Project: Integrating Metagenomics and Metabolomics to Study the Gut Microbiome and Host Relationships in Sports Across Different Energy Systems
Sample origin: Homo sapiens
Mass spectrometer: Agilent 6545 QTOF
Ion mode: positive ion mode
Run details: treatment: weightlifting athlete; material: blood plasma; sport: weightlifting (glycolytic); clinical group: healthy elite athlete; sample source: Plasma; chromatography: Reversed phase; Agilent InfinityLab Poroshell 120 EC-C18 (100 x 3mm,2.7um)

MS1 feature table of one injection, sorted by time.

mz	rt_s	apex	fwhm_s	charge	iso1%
850.610	752	4.4e3	5	1	35
548.336	752	3.4e3	4	-	-
443.205	752	3.3e3	6	-	-
319.285	752	3.3e3	5	-	-
425.810	752	2.9e3	7	2	57
273.186	752	2.3e3	7	-	-
149.059	752	2.2e3	9	-	-
151.026	752	1.7e3	5	-	-
434.322	752	1.6e3	7	-	-
355.070	753	8.4e3	5	1	38
297.083	753	8.1e3	4	-	-
149.045	753	7.4e3	4	-	-
371.101	753	7.3e3	4	1	35
207.033	753	5.6e3	5	-	-
411.095	753	4.6e3	4	-	-
608.385	753	1.5e3	10	-	-
279.233	754	3.1e3	7	-	-
71.940	754	2.6e3	26	-	-
327.197	754	2.0e3	5	-	-
89.060	754	1.7e3	9	-	-
324.363	755	3.5e3	8	-	-
346.010	755	1.7e3	63	-	-
105.070	756	1.8e3	7	-	-
123.117	756	1.4e3	22	-	-
338.363	756	1.3e3	7	-	-
121.040	757	8.2e3	5	-	-
590.384	757	5.8e3	5	1	39
599.286	757	2.5e3	5	-	-
399.179	757	2.2e3	5	-	-
122.053	757	1.2e3	24	-	-
259.155	758	8.8e3	4	-	-
301.141	758	8.7e3	5	1	22
184.074	758	8.5e3	6	-	-
111.008	758	8.3e3	5	-	-
772.588	758	8.0e3	5	1	50
508.378	758	7.5e3	4	1	25
548.372	758	7.3e3	5	1	38
729.592	758	6.9e3	5	1	53
191.143	758	6.8e3	6	1	11
360.363	758	5.9e3	7	1	25
